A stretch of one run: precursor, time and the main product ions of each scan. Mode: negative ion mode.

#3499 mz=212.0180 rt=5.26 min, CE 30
abundant (>50%): 148.1122 | less abundant (10-50%): 92.0493	136.0428	141.0003	146.0965	156.0113

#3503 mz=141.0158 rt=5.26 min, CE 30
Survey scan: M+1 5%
abundant (>50%): 70.3703	134.2539	138.3261

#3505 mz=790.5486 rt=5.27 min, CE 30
abundant (>50%): 716.5807 | less abundant (10-50%): 78.9577	168.0423 | low abundance (<10%): 122.9841	152.9951	169.0461	179.1382	281.2490	283.2645	284.2680	285.2692	329.2483	420.2626	703.5201	715.5776	790.5458

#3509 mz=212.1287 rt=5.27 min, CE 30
abundant (>50%): 148.1122 | less abundant (10-50%): 92.0494	136.0428	141.0005	146.0966	156.0112 | low abundance (<10%): 134.0269

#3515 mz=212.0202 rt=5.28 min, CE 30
abundant (>50%): 148.1122 | less abundant (10-50%): 92.0493	136.0427	141.0005	146.0965	156.0117

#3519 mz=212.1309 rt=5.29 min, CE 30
abundant (>50%): 148.1122 | less abundant (10-50%): 92.0493	136.0427	141.0005	146.0966	156.0116 | low abundance (<10%): 134.0270

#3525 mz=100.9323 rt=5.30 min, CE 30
abundant (>50%): 100.9323 | low abundance (<10%): 76.1987	80.6890	83.9394	92.6368

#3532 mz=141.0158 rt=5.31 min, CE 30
abundant (>50%): 92.4595	117.5476	127.3051	131.5768

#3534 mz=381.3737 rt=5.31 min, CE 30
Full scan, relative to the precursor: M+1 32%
abundant (>50%): 381.3741 | low abundance (<10%): 304.2418

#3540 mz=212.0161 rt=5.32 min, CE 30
abundant (>50%): 148.1121 | less abundant (10-50%): 92.0493	136.0426	141.0004	146.0965	156.0114

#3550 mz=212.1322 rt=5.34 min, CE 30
abundant (>50%): 148.1122 | less abundant (10-50%): 92.0494	136.0428	141.0005	146.0966	156.0116 | low abundance (<10%): 134.0268

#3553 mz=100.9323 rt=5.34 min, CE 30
abundant (>50%): 99.9245	100.9323

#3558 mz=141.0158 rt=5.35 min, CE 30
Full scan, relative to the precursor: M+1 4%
abundant (>50%): 70.5430	102.3901	118.0873	141.0195

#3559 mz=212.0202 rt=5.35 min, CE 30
abundant (>50%): 148.1122 | less abundant (10-50%): 92.0493	136.0426	141.0003	146.0966	156.0118 | low abundance (<10%): 134.0268

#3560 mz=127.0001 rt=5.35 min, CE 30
abundant (>50%): 80.6035	82.0437	86.1569	94.5886	109.2464

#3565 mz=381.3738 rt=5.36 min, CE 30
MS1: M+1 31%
abundant (>50%): 381.3741 | low abundance (<10%): 95.3415	109.1505	226.7842

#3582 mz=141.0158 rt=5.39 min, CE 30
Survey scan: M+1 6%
abundant (>50%): 141.0191 | less abundant (10-50%): 92.1975	119.8595

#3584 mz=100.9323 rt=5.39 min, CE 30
abundant (>50%): 100.9324 | low abundance (<10%): 77.9316	80.6642

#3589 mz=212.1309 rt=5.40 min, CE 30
abundant (>50%): 148.1122 | less abundant (10-50%): 92.0493	136.0427	141.0004	146.0964	156.0114 | low abundance (<10%): 134.0269

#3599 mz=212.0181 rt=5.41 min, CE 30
abundant (>50%): 148.1122 | less abundant (10-50%): 92.0493	136.0428	141.0006	146.0965	156.0115

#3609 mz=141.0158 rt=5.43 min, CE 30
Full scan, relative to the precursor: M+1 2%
abundant (>50%): 141.0191 | less abundant (10-50%): 72.0904	73.6950	88.6655	91.4135	95.7271

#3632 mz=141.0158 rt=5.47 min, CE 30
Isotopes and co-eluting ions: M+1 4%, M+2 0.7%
abundant (>50%): 114.0085	141.0193 | less abundant (10-50%): 92.6442

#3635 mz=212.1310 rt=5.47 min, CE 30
abundant (>50%): 148.1122 | less abundant (10-50%): 92.0494	136.0426	141.0004	146.0965	156.0113

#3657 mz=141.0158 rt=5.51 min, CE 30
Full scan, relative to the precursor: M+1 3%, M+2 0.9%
abundant (>50%): 75.4411	82.4555	87.2459	98.8130

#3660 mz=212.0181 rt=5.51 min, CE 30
abundant (>50%): 148.1122 | less abundant (10-50%): 92.0493	136.0427	141.0005	146.0965	156.0115 | low abundance (<10%): 134.0272

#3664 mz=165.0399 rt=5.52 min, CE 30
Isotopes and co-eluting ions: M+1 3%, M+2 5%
abundant (>50%): 149.0086 | less abundant (10-50%): 165.0400 | low abundance (<10%): 74.9894	91.0209	93.0001	148.9798

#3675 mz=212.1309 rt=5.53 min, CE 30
abundant (>50%): 148.1122 | less abundant (10-50%): 92.0493	136.0426	141.0005	146.0965	156.0117

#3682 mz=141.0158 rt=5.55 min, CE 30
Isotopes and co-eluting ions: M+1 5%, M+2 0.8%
abundant (>50%): 74.7672	141.0193

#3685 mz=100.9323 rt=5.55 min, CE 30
abundant (>50%): 100.9324 | low abundance (<10%): 89.3109	99.3801

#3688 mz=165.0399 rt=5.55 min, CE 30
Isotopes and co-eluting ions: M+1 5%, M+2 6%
abundant (>50%): 149.0085 | less abundant (10-50%): 165.0399 | low abundance (<10%): 74.9895	91.0208	92.9999	148.9794

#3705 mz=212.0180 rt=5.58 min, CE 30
abundant (>50%): 148.1122 | less abundant (10-50%): 92.0492	136.0428	141.0005	146.0965	156.0116

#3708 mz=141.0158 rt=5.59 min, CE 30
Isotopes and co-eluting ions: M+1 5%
abundant (>50%): 73.8691	100.5927	114.0084	141.0196 | less abundant (10-50%): 84.5093

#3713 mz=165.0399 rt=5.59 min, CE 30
abundant (>50%): 149.0086 | less abundant (10-50%): 165.0400 | low abundance (<10%): 74.9894	91.0208	93.0000	121.0282

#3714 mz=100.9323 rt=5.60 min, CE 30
abundant (>50%): 100.9323 | low abundance (<10%): 86.1846	92.4340

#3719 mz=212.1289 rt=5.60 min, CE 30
abundant (>50%): 148.1122 | less abundant (10-50%): 92.0493	136.0427	141.0003	146.0965	156.0114

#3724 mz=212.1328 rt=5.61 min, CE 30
abundant (>50%): 148.1121 | less abundant (10-50%): 92.0493	136.0426	141.0004	146.0964	156.0113 | low abundance (<10%): 134.0269

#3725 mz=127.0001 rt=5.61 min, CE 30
abundant (>50%): 77.0961	81.9239	85.0357	95.9291	102.1052	108.8535	117.0962	123.0307	124.0800

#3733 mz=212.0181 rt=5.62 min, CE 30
abundant (>50%): 148.1122 | less abundant (10-50%): 92.0494	136.0426	141.0004	146.0965	156.0117 | low abundance (<10%): 134.0269

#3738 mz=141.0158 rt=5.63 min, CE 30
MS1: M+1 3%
abundant (>50%): 141.0191 | less abundant (10-50%): 71.2393	88.1790

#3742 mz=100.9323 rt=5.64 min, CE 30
abundant (>50%): 100.9324 | low abundance (<10%): 81.2626

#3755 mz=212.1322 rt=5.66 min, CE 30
abundant (>50%): 148.1121 | less abundant (10-50%): 92.0493	136.0427	141.0003	146.0965	156.0115 | low abundance (<10%): 134.0268

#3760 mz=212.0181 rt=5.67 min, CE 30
abundant (>50%): 148.1122 | less abundant (10-50%): 92.0493	136.0425	141.0003	146.0965	156.0115

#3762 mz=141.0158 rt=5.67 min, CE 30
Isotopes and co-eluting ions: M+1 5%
abundant (>50%): 141.0196 | less abundant (10-50%): 75.6032	91.7063	92.1329	107.1340	122.3537

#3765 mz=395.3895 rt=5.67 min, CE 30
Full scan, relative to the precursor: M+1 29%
abundant (>50%): 395.3895 | low abundance (<10%): 98.8445	98.8527

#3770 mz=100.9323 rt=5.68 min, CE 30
abundant (>50%): 99.9246	100.9324

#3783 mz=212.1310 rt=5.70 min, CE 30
abundant (>50%): 148.1121 | less abundant (10-50%): 92.0494	136.0426	141.0004	146.0965	156.0114

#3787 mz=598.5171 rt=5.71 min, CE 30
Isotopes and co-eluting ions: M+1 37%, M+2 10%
abundant (>50%): 538.5252 | less abundant (10-50%): 280.2646 | low abundance (<10%): 140.0774	169.9534	217.8974	217.9164	237.2213	298.2952	334.6828	487.1485	490.4959	536.5184	537.5311	538.6191

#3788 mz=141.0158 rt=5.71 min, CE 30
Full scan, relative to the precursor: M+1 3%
abundant (>50%): 88.3159	92.9136	141.0197

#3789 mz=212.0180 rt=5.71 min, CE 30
abundant (>50%): 148.1121 | less abundant (10-50%): 92.0492	136.0426	141.0004	146.0965	156.0117

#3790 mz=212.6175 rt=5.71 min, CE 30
abundant (>50%): 148.1121 | less abundant (10-50%): 92.0493	136.0427	141.0004	146.0965	149.1157	156.0114 | low abundance (<10%): 134.0268	147.1002

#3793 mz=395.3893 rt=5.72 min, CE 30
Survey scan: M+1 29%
abundant (>50%): 395.3894 | low abundance (<10%): 98.8529

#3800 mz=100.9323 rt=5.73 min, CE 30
abundant (>50%): 100.9323 | low abundance (<10%): 95.8866

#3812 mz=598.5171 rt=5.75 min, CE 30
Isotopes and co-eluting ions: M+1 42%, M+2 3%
abundant (>50%): 538.5226 | less abundant (10-50%): 280.2640	304.2560 | low abundance (<10%): 126.0662

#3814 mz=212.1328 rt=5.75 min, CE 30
abundant (>50%): 148.1122 | less abundant (10-50%): 92.0494	136.0426	141.0006	146.0965	156.0115 | low abundance (<10%): 134.0271

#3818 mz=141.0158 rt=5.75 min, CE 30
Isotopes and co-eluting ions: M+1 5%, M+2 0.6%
abundant (>50%): 141.0192 | less abundant (10-50%): 81.1048	114.0085

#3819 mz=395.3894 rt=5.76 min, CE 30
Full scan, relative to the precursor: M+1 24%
abundant (>50%): 395.3896 | low abundance (<10%): 98.8448	98.8522	217.4855

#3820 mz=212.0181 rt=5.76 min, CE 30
abundant (>50%): 148.1122 | less abundant (10-50%): 92.0493	136.0427	141.0004	146.0965	156.0114

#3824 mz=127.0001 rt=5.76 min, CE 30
abundant (>50%): 113.0153	115.4114	122.2730

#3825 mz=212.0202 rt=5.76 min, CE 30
abundant (>50%): 148.1121 | less abundant (10-50%): 92.0493	136.0427	141.0005	146.0966	156.0115

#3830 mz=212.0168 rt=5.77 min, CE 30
abundant (>50%): 148.1122 | less abundant (10-50%): 92.0494	136.0427	141.0005	146.0967	156.0114 | low abundance (<10%): 134.0269

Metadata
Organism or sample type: Homo sapiens
Acquired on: Thermo Q Exactive HF hybrid Orbitrap
Sample: method: reversed phase C18, negative mode; genotype: HADHA mutant; time: 6 days; treatment: fatty acid supplementation; material: iPSC-derived cardiomyocytes; mass range: lowmz
Project: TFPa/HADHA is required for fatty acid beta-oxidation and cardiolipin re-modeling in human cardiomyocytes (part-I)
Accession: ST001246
